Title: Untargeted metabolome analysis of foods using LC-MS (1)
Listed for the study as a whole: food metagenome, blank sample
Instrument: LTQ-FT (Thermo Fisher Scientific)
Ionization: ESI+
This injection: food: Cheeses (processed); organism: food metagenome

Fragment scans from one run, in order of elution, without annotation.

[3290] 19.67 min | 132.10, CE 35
ABUNDANT [> 20 %]: 85.8639

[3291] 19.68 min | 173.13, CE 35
ABUNDANT [> 20 %]: 131.9314 / 130.0216

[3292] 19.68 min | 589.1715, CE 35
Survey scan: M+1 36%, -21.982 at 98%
ABUNDANT [> 20 %]: 306.1027 | LOW ABUNDANCE [≤ 5 %]: 580.0606 / 571.4379 / 173.9439

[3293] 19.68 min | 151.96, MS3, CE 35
ABUNDANT [> 20 %]: 134.9314 | LESS ABUNDANT [5–20 %]: 110.0569 / 108.9955

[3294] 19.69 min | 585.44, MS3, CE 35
ABUNDANT [> 20 %]: 568.4689 / 567.6435 / 566.7084 / 556.4299 / 484.3992 / 472.3947 / 454.3052 / 425.4100 / 422.9010 / 385.5760 / 244.2692 | LESS ABUNDANT [5–20 %]: 539.2631 / 457.3455 / 439.2671 / 323.3220 / 312.1352 / 211.0419 / 198.9633

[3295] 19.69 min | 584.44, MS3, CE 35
ABUNDANT [> 20 %]: 568.3035 / 567.4478 / 566.4538 / 472.3698 / 456.0779 / 454.3797 / 453.4070 / 411.2662 / 340.1334 | LESS ABUNDANT [5–20 %]: 556.6310 / 548.3169 / 539.4549 / 439.3572 / 357.3815 / 325.2979 / 324.3120 / 322.1506 / 244.1669

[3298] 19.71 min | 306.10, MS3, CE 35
ABUNDANT [> 20 %]: 173.9664

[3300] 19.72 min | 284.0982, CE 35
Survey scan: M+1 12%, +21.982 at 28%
ABUNDANT [> 20 %]: 151.9494

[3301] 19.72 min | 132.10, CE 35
ABUNDANT [> 20 %]: 85.9255

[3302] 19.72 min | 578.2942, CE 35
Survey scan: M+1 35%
ABUNDANT [> 20 %]: 447.0823 | LESS ABUNDANT [5–20 %]: 569.1968 / 560.3694 / 529.4940 / 480.4402 | LOW ABUNDANCE [≤ 5 %]: 570.0897 / 509.5373 / 403.1064 / 306.0844 / 294.1983 / 271.8110

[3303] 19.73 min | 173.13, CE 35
ABUNDANT [> 20 %]: 155.0398 / 145.0283 / 127.0140 / 87.0440

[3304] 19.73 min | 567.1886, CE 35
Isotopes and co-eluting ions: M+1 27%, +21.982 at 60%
ABUNDANT [> 20 %]: 436.1409 / 284.0398 | LESS ABUNDANT [5–20 %]: 549.5929 / 548.4963 / 543.7607 / 520.8488 / 517.3925 / 434.8171 / 306.0570 | LOW ABUNDANCE [≤ 5 %]: 550.6183 / 523.2195 / 501.2468 / 303.2751 / 245.2706

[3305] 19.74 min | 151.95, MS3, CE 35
ABUNDANT [> 20 %]: 134.9860 | LESS ABUNDANT [5–20 %]: 110.0744 / 108.9837

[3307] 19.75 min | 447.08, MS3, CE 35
ABUNDANT [> 20 %]: 403.1393 / 272.0671 / 226.0733 | LESS ABUNDANT [5–20 %]: 385.9807 / 316.0804 / 299.8937 | LOW ABUNDANCE [≤ 5 %]: 317.5769

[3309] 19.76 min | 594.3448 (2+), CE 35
ABUNDANT [> 20 %]: 945.5759 / 944.5640 / 874.6111 / 873.5254 / 774.5033 / 646.5727 / 585.7653 / 545.2002 / 501.9740 / 501.3740 / 414.4080 | LESS ABUNDANT [5–20 %]: 926.5934 / 855.4627 / 775.4957 / 517.3615 / 396.3503 / 315.1680 / 244.1997

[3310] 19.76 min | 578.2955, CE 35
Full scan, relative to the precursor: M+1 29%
ABUNDANT [> 20 %]: 569.1393 / 529.3187 / 480.3546 / 447.1702 | LESS ABUNDANT [5–20 %]: 570.2698 / 560.4467 / 529.9614 / 509.5242 / 446.4155 / 294.2321 | LOW ABUNDANCE [≤ 5 %]: 561.3971 / 441.3632 / 428.3645 / 403.7608 / 402.8513 / 368.0302 / 306.2303 / 295.1863

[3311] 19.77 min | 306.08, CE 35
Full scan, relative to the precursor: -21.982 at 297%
ABUNDANT [> 20 %]: 173.9500

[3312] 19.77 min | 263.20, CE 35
ABUNDANT [> 20 %]: 257.0291 / 245.1361 / 222.0331 / 132.0376 | LESS ABUNDANT [5–20 %]: 246.0670 / 241.1356 / 232.9993 / 218.0333 / 207.1072 / 181.0332 | LOW ABUNDANCE [≤ 5 %]: 218.9901 / 205.0488 / 176.0560 / 173.0486 / 164.9632 / 149.9774

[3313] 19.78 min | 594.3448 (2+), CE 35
ABUNDANT [> 20 %]: 945.6309 / 944.5923 / 874.6341 / 873.5677 / 775.5401 / 774.5013 / 646.4402 / 586.0980 / 585.4574 / 545.1667 / 517.3763 / 501.5647 / 414.3912 / 396.4335 / 315.2419 / 244.2094 | LESS ABUNDANT [5–20 %]: 577.1747 / 502.4601

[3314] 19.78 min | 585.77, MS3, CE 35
ABUNDANT [> 20 %]: 576.7907 / 572.0466 / 549.9804 / 536.4011 / 527.5618 / 520.5056 / 501.2888 / 498.6606 / 492.6873 / 396.4168 / 337.4536 | LESS ABUNDANT [5–20 %]: 397.5101 / 279.1248

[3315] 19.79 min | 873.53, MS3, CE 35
ABUNDANT [> 20 %]: 855.4949 / 825.7888 / 630.5108 / 628.4512 / 612.1491 / 559.7361 / 314.1343 | LESS ABUNDANT [5–20 %]: 802.7628 / 681.1160 / 642.3420 / 616.1944 / 602.3865 / 598.3936 / 531.2027 / 483.3290 / 428.3840 / 359.9843 / 342.0812

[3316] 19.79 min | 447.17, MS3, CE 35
ABUNDANT [> 20 %]: 402.9901 / 271.9737 / 226.1858 | LESS ABUNDANT [5–20 %]: 429.2326 / 317.0580 / 316.3462 / 300.7115 | LOW ABUNDANCE [≤ 5 %]: 386.3898 / 357.3477 / 301.4372

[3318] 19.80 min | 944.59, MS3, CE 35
ABUNDANT [> 20 %]: 926.8801 / 926.2362 / 873.3685 / 816.6645 / 758.3766 / 531.2406 / 525.4092 | LESS ABUNDANT [5–20 %]: 916.2739 / 905.3287 / 854.9317 / 742.5353 / 654.1298 / 630.2392 / 542.4257 / 529.3876 / 485.4830 / 414.8864 / 302.9924

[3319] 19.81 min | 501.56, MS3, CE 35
ABUNDANT [> 20 %]: 493.3822 / 492.5622 / 485.5863 / 484.4742 / 437.3926 / 428.3944 / 315.3768 / 274.1642 | LESS ABUNDANT [5–20 %]: 494.5468 / 467.8418 / 417.0812 / 388.0849 / 311.3570 / 299.2820 / 240.2150 / 228.1216 / 227.2169 / 226.1919

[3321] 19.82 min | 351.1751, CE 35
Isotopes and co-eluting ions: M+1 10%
ABUNDANT [> 20 %]: 220.0632 | LOW ABUNDANCE [≤ 5 %]: 318.1521 / 132.0514

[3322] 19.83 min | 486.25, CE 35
ABUNDANT [> 20 %]: 373.2325 / 276.1791 / 259.1801 / 258.1280 | LESS ABUNDANT [5–20 %]: 468.2254 / 357.3137 / 339.1998 / 241.1023 / 226.1584 / 211.1298 | LOW ABUNDANCE [≤ 5 %]: 469.3682 / 450.7343 / 399.3347 / 356.3127 / 354.9655 / 321.3749 / 213.1808 / 183.1322

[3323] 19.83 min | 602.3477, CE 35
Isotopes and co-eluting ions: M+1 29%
ABUNDANT [> 20 %]: 586.4359 / 585.4329 / 584.5551 / 567.4863 / 489.4323 / 474.2861 / 471.2836 / 456.3237 / 454.2585 / 453.3875 / 436.3690 / 435.2892 / 375.3174 / 358.1443 / 357.2896 / 343.2391 / 325.1969 / 244.1218

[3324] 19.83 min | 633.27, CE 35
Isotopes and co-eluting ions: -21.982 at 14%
ABUNDANT [> 20 %]: 615.2293 / 487.2499 / 469.1111 / 459.3002 / 441.0270 | LESS ABUNDANT [5–20 %]: 597.2736 / 502.2302 / 486.3931 / 451.2623 / 423.2820 / 374.0962 / 365.2203 / 356.0206 / 260.1824 / 243.0812 | LOW ABUNDANCE [≤ 5 %]: 598.2544 / 535.3099 / 371.2123

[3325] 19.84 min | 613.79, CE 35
ABUNDANT [> 20 %]: 562.9808 / 549.4128 / 547.2389 / 503.9489 / 500.3902 / 463.3781 / 393.8526 / 372.1868 | LESS ABUNDANT [5–20 %]: 601.2264 / 483.5593 / 482.0187 / 481.1198 / 466.0687 / 455.2606 / 438.9742 / 370.2859 / 352.8995 / 269.0276

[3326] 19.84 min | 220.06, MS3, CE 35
ABUNDANT [> 20 %]: 201.9792 / 184.0390 | LESS ABUNDANT [5–20 %]: 173.6372 / 129.9934

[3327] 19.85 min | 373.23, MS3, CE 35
ABUNDANT [> 20 %]: 356.2630 / 226.1094 | LESS ABUNDANT [5–20 %]: 258.9984 | LOW ABUNDANCE [≤ 5 %]: 276.1680 / 209.2568

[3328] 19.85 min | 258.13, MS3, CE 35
ABUNDANT [> 20 %]: 240.1086 / 212.0899 / 129.0071 | LESS ABUNDANT [5–20 %]: 82.9552

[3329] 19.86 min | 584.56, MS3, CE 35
ABUNDANT [> 20 %]: 567.3671 / 566.3023 / 548.3743 / 539.7004 / 472.3775 / 454.5297 / 453.4182 / 324.3649 | LESS ABUNDANT [5–20 %]: 568.2193 / 549.4526 / 456.3918 / 437.4880 / 357.6110 / 353.5881 / 343.4000 / 340.2016 / 339.4344 / 211.1359

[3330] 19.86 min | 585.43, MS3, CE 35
ABUNDANT [> 20 %]: 568.4773 / 567.4184 / 550.5810 / 472.4280 / 454.3367 / 453.4991 / 411.2512 / 312.2491 | LESS ABUNDANT [5–20 %]: 566.3412 / 484.4372 / 466.1696 / 437.5023 / 426.2249 / 369.4732 / 358.2534 / 357.4500 / 339.3434 / 226.1228

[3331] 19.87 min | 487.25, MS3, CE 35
ABUNDANT [> 20 %]: 469.2100 / 451.0266 / 243.0728 | LESS ABUNDANT [5–20 %]: 459.2011 / 423.0719 / 374.1440 / 356.2201 / 245.0182 | LOW ABUNDANCE [≤ 5 %]: 440.9936 / 338.2762 / 311.1402 / 227.0593 / 225.0174

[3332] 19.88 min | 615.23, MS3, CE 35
ABUNDANT [> 20 %]: 598.5955 / 597.4086 / 469.1140 / 440.9741 / 356.3384 / 337.0048 | LESS ABUNDANT [5–20 %]: 579.3443 / 500.2485 / 486.3618 / 484.0667 / 430.9828 / 389.3972 / 384.2484 / 373.0062 / 353.4233 / 260.0384 | LOW ABUNDANCE [≤ 5 %]: 450.7338 / 371.1616

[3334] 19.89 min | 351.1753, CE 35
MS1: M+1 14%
ABUNDANT [> 20 %]: 220.0695 | LOW ABUNDANCE [≤ 5 %]: 317.9769 / 201.9601

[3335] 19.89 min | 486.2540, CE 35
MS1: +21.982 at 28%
ABUNDANT [> 20 %]: 468.2997 / 373.2609 / 276.1402 / 259.1902 / 258.1472 | LESS ABUNDANT [5–20 %]: 469.3826 / 339.2729 / 321.2517 / 241.1680 / 226.1278 / 211.1076 | LOW ABUNDANCE [≤ 5 %]: 451.3878 / 399.1574 / 382.9740 / 355.1647 / 183.0550

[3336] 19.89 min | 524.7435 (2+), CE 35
ABUNDANT [> 20 %]: 476.0318 | LESS ABUNDANT [5–20 %]: 467.3316 | LOW ABUNDANCE [≤ 5 %]: 515.9603

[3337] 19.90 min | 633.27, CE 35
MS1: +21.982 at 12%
ABUNDANT [> 20 %]: 615.2365 / 487.1240 / 469.2256 | LESS ABUNDANT [5–20 %]: 597.3068 / 459.0923 / 451.0667 / 441.1585 / 423.2996 / 374.2385 / 356.0541 / 260.1716 / 243.0616 | LOW ABUNDANCE [≤ 5 %]: 616.3344 / 598.3618 / 569.3920 / 502.2025 / 389.2496 / 371.1952

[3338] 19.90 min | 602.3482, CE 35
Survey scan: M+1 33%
ABUNDANT [> 20 %]: 586.4189 / 585.4507 / 584.5490 / 567.4443 / 489.3293 / 474.2404 / 472.3322 / 471.3035 / 454.2688 / 453.2720 / 436.2540 / 375.2198 / 357.3471 / 343.2684 / 342.3474 / 325.2096 / 244.1276 / 243.2482

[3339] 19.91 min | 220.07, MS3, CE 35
ABUNDANT [> 20 %]: 201.9568 / 184.0658 | LESS ABUNDANT [5–20 %]: 173.7928 / 129.9756 | LOW ABUNDANCE [≤ 5 %]: 173.1828

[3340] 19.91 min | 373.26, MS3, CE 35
ABUNDANT [> 20 %]: 356.2314 / 226.1381 | LESS ABUNDANT [5–20 %]: 355.2416 / 276.2367 / 198.0425 | LOW ABUNDANCE [≤ 5 %]: 338.2815 / 286.0389 / 259.1046 / 258.0668

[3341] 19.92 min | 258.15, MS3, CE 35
ABUNDANT [> 20 %]: 240.0586 / 212.0999 / 128.9935 | LESS ABUNDANT [5–20 %]: 82.9868 | LOW ABUNDANCE [≤ 5 %]: 240.9299

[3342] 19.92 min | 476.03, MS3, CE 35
ABUNDANT [> 20 %]: 467.9333 / 467.2192 / 397.5651 / 388.8724 / 298.2119 | LESS ABUNDANT [5–20 %]: 461.2677 / 458.9211 / 458.2240 / 453.2325 / 444.3907 / 411.8340 / 403.3400 / 402.6734 / 382.8606 / 346.4108 / 260.2734 / 146.9202 | LOW ABUNDANCE [≤ 5 %]: 435.5071

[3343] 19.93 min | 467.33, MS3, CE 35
ABUNDANT [> 20 %]: 458.4799 / 449.5581 | LESS ABUNDANT [5–20 %]: 459.2758 / 453.3173 / 451.8864 / 444.3331 / 435.8675 / 427.9679 / 409.4625 / 397.2110 / 386.1084 / 384.0852 / 380.7354 / 146.9285 | LOW ABUNDANCE [≤ 5 %]: 402.8297 / 278.0571 / 252.2485 / 187.0943

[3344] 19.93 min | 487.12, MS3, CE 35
ABUNDANT [> 20 %]: 469.1389 / 451.1396 / 243.1779 | LESS ABUNDANT [5–20 %]: 459.1275 / 441.0448 / 423.3126 / 374.1368 | LOW ABUNDANCE [≤ 5 %]: 469.9907 / 459.7551 / 422.5521 / 358.2435 / 356.0833 / 338.3981 / 245.0267 / 227.1157 / 199.1331

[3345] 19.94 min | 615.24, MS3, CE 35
ABUNDANT [> 20 %]: 469.1828 / 441.4067 | LESS ABUNDANT [5–20 %]: 597.3101 / 580.4172 / 579.7004 / 571.1762 / 451.3076 / 379.2928 / 374.2792 / 371.6161 | LOW ABUNDANCE [≤ 5 %]: 501.3929 / 459.3477 / 440.5182 / 389.3795 / 369.5160 / 355.7548 / 242.8404 / 240.0998

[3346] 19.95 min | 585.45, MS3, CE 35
ABUNDANT [> 20 %]: 568.4841 / 567.4330 / 550.8455 / 539.4609 / 484.2158 / 472.4686 / 454.4407 / 438.7730 / 437.1886 / 244.2579 | LESS ABUNDANT [5–20 %]: 557.1923 / 457.3777 / 453.4736 / 451.5964 / 410.9931 / 374.9872 / 305.1576 / 245.3073

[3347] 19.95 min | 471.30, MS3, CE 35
ABUNDANT [> 20 %]: 454.2958 / 453.3581 / 436.2824 / 435.3673 | LESS ABUNDANT [5–20 %]: 426.3887 / 418.3849 / 407.5251 / 357.4412 / 325.7666 / 324.2557 / 309.4470 / 244.0400 / 226.0772 / 213.2986 / 210.1570 | LOW ABUNDANCE [≤ 5 %]: 343.2662 / 327.5204 / 326.4775

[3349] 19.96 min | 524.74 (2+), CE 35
ABUNDANT [> 20 %]: 475.9985 | LOW ABUNDANCE [≤ 5 %]: 467.3125

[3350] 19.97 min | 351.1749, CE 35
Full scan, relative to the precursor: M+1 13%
ABUNDANT [> 20 %]: 317.8065 / 220.0985 | LESS ABUNDANT [5–20 %]: 288.2537 / 132.0646 | LOW ABUNDANCE [≤ 5 %]: 333.2238 / 332.2526 / 318.6854 / 289.1737 / 231.0764 / 202.0007

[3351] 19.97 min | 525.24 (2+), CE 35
ABUNDANT [> 20 %]: 476.5023 / 475.8937 | LOW ABUNDANCE [≤ 5 %]: 902.5527 / 516.2053 / 467.2230

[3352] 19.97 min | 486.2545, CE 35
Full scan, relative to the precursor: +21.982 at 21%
ABUNDANT [> 20 %]: 373.2395 / 276.1385 / 259.0861 / 258.1422 | LESS ABUNDANT [5–20 %]: 469.3347 / 468.3228 / 339.2635 / 321.3687 / 241.1508 / 211.1436 | LOW ABUNDANCE [≤ 5 %]: 383.3248 / 357.3113 / 355.1686 / 226.2038 / 195.0692

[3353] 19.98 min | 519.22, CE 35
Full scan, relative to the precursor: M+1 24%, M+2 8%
ABUNDANT [> 20 %]: 501.2455 / 483.2612 / 372.1288 / 354.1471 / 277.1186 / 259.1250 / 225.0032 | LESS ABUNDANT [5–20 %]: 465.0815 / 326.1765 / 243.0521 / 241.0884 / 197.1289 | LOW ABUNDANCE [≤ 5 %]: 499.5954 / 477.9388 / 470.2714 / 147.9426

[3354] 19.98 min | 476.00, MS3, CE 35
ABUNDANT [> 20 %]: 467.8772 / 467.2243 / 458.4930 | LESS ABUNDANT [5–20 %]: 453.3956 / 452.6670 / 411.7538 / 403.0185 / 397.5611 / 389.0133 / 383.0209 / 346.2684 / 298.1712 / 260.1691 / 146.9995 | LOW ABUNDANCE [≤ 5 %]: 454.1214 / 444.5028 / 426.3001 / 418.1089

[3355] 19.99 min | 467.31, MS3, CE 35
ABUNDANT [> 20 %]: 458.8859 / 458.2749 / 453.8668 / 453.1135 / 444.9447 / 402.8768 / 332.4722 | LESS ABUNDANT [5–20 %]: 443.9967 / 435.9178 / 426.3741 / 399.5643 / 397.0062 / 395.8194 / 388.8817 / 323.8395 / 299.0212 / 279.9496 / 147.2332

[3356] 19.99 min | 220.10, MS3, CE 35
ABUNDANT [> 20 %]: 201.9872 / 184.0200 | LESS ABUNDANT [5–20 %]: 173.7785 / 129.9929 | LOW ABUNDANCE [≤ 5 %]: 148.0588

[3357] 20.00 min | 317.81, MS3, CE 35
ABUNDANT [> 20 %]: 308.4848 | LOW ABUNDANCE [≤ 5 %]: 302.7516 / 141.0875

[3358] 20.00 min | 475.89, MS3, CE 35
ABUNDANT [> 20 %]: 467.2134 | LESS ABUNDANT [5–20 %]: 467.8984 / 458.2345 / 453.9610 / 453.3474 / 411.9974 / 397.5721 / 388.7580 / 382.9413 / 346.3558 / 298.1504 | LOW ABUNDANCE [≤ 5 %]: 458.9060 / 444.6115 / 411.2980 / 402.7485 / 401.9423 / 260.3015 / 146.8626
